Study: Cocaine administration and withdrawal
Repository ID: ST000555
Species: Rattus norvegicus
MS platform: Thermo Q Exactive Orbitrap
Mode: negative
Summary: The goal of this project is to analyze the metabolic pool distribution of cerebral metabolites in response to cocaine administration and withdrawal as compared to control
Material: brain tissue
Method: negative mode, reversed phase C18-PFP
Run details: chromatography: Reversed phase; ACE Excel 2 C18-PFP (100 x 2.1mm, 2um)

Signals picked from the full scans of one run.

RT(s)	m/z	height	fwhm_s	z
295	215.2	5.9e4	2	1
295	189.3	6.1e5	3	-
296	171.1	5.9e4	2	1
297	422.2	1.4e5	2	1
300	514.3	2.2e5	2	1
301	241.2	2.7e5	2	1
301	243.2	1.8e5	2	1
301	407.3	1.3e6	2	1
301	837.5	2.1e5	1	1
301	815.4	1.8e5	2	1
301	491.0	1.0e5	2	1
302	279.2	5.9e4	2	1
302	223.2	1.2e5	2	1
302	762.6	6.8e4	4	-
303	243.2	1.1e6	2	1
304	221.1	2.1e6	2	1
304	269.2	2.9e5	3	-
304	255.3	1.2e5	2	1
304	327.3	8.6e4	2	1
305	277.1	5.5e5	2	1
305	197.1	1.6e5	2	1
306	249.2	2.1e5	2	1
307	776.4	6.8e4	4	-
307	241.2	2.6e5	2	1
307	762.5	7.3e4	4	-
308	659.3	1.8e5	2	1
308	635.3	1.1e6	2	1
308	271.3	4.6e5	2	1
308	317.2	2.9e5	2	1
308	295.3	2.5e5	3	1
308	657.3	1.7e5	2	1
308	270.4	5.9e4	3	-
309	391.4	1.2e5	2	1
309	267.2	5.9e4	2	1
310	223.2	2.9e6	2	1
310	846.4	6.3e4	2	-
310	247.2	1.2e7	2	1
310	211.2	3.8e5	2	1
310	495.0	2.9e5	2	1
310	949.4	7.1e4	2	1
311	199.2	2.0e6	2	1
311	661.3	1.2e6	2	1
311	330.2	1.4e5	2	-
311	298.3	1.2e5	3	-
311	683.3	1.2e5	2	1
311	285.3	6.9e4	2	-
312	785.0	1.1e5	6	1
312	846.8	8.2e4	4	1
312	445.2	7.4e4	2	-
313	764.2	4.9e5	12	-
313	339.4	6.0e4	8	-
313	762.6	1.5e5	6	-
313	261.2	1.3e5	2	1
313	265.2	6.5e4	2	-
313	225.2	1.5e7	2	1
313	663.2	2.2e5	2	1
313	927.4	1.1e5	2	1
313	846.3	6.5e4	4	-
313	357.1	6.5e4	2	-
314	297.2	1.3e6	2	1
314	332.3	1.3e5	7	-
314	450.6	9.8e4	2	1
314	286.2	6.7e4	2	-
314	784.4	6.5e4	3	-
314	547.0	5.5e4	1	-
314	249.2	2.6e7	2	1
314	498.9	1.3e6	1	1
314	474.9	5.4e5	1	1
314	438.9	5.1e5	1	-
314	951.6	2.6e5	2	1
314	273.1	1.8e5	2	1
314	473.7	1.0e5	2	-
314	441.2	8.7e4	2	1
315	213.2	3.6e7	2	1
315	299.2	3.2e6	2	1
315	426.9	2.1e6	2	1
315	462.8	1.1e6	1	1
315	915.4	2.2e5	2	1
315	498.3	1.9e5	3	-
315	765.2	1.5e5	7	1
315	591.3	1.4e5	2	1
315	951.2	1.0e5	3	-
315	325.4	9.1e4	2	-
315	259.0	6.1e4	2	-
315	842.2	2.4e5	7	1
315	237.2	1.5e5	3	-
315	293.3	1.0e5	2	-
315	763.2	1.2e6	9	-
315	616.6	1.6e5	3	-
315	400.1	6.1e4	3	-
316	275.2	1.4e7	1	1
316	550.9	2.5e5	2	1
316	776.5	2.4e5	1	-
316	550.3	7.7e4	3	-
316	978.6	7.3e4	1	-
316	263.2	2.3e5	3	1
316	233.2	1.4e5	1	1
316	856.0	9.6e4	3	1
316	269.3	8.0e4	3	1
316	631.1	7.6e4	1	-
317	777.1	7.6e5	8	1
317	311.2	4.8e5	2	1
317	331.3	3.7e5	8	-
317	526.9	2.4e5	2	-
317	287.2	2.2e5	1	1
317	398.6	1.7e5	4	-
317	542.3	1.4e5	1	-
317	257.3	1.0e5	1	-
317	251.2	2.2e7	2	1
317	239.2	4.7e6	1	1
317	617.3	2.8e6	1	1
317	281.3	9.4e5	2	1
317	502.9	7.1e5	2	-
317	291.3	3.2e5	1	1
317	354.9	2.9e5	2	1
317	491.0	2.1e5	1	-
317	606.6	2.0e5	1	1
317	953.5	1.9e5	1	1
317	518.3	1.6e5	2	-
317	490.4	9.5e4	1	-
317	747.4	7.2e4	1	-
317	254.4	7.7e6	1	1
317	593.3	2.6e6	1	1
317	479.0	4.0e5	2	-
317	399.0	3.3e5	4	-
317	354.4	1.7e5	2	-
317	607.1	1.5e5	2	-
317	507.5	1.1e5	2	-
317	483.3	6.7e4	2	-
317	450.3	6.4e4	1	-
317	353.3	6.1e4	2	-
317	536.4	5.7e4	6	1
318	227.2	3.1e7	1	1
318	454.9	1.5e6	2	1
318	494.3	4.7e5	2	-
318	481.3	3.8e5	3	-
318	929.4	3.3e5	1	1
318	582.9	2.1e5	1	-
318	466.9	1.6e5	1	1
318	345.4	1.3e5	7	-
318	273.0	1.0e5	2	-
318	289.3	8.4e4	4	-
318	504.2	5.9e5	2	-
318	527.9	3.6e5	3	-
318	656.3	1.3e5	2	-
318	397.4	7.8e4	2	-
318	301.2	7.6e7	2	1
318	578.7	8.4e6	2	1
318	603.8	4.3e6	2	1
318	569.4	3.7e6	2	1
318	455.2	3.1e5	3	-
318	632.4	1.2e5	4	-
318	737.3	1.0e5	2	-
319	277.3	4.5e7	2	1
319	554.8	5.1e6	2	1
319	979.5	4.8e5	3	-
319	980.5	4.7e5	2	1
319	480.8	2.9e5	2	-
319	633.0	2.5e5	2	1
319	295.3	1.0e5	2	-
319	530.9	5.9e6	2	1
319	265.3	4.8e5	1	1
320	955.5	2.6e6	2	1
320	325.2	2.4e6	2	1
320	529.5	4.6e5	2	-
320	293.2	1.3e5	2	-
320	337.3	7.3e4	2	-
320	253.2	1.4e8	2	1
320	506.9	4.4e7	2	1
320	619.3	2.3e7	2	1
320	506.1	1.1e7	2	-
320	520.3	7.3e5	2	-
320	365.3	2.0e5	2	-
320	312.7	1.5e5	5	-
320	595.3	1.4e7	1	1
320	494.2	1.0e6	1	-
320	496.9	4.5e5	1	-
320	298.8	4.0e5	1	-
320	300.0	1.4e5	2	-
320	684.3	7.8e4	4	-
321	494.9	4.1e6	2	-
321	612.4	1.1e5	2	-
321	241.3	1.5e7	1	1
321	482.7	6.0e5	1	-
321	778.1	3.4e5	1	-
321	315.4	2.2e5	2	-
321	579.5	1.3e5	3	-
321	327.2	1.3e7	2	1
321	520.8	2.6e6	2	-
321	533.0	2.4e6	2	1
321	349.8	6.0e4	4	-
322	582.4	4.2e6	3	-
322	631.9	7.4e5	2	-
322	279.3	9.2e7	2	1
322	303.3	7.3e7	2	1
322	558.9	2.4e7	2	1
322	582.8	2.3e7	1	1
322	606.7	1.2e7	2	1
322	981.5	1.2e6	2	1
322	581.1	5.8e5	2	-
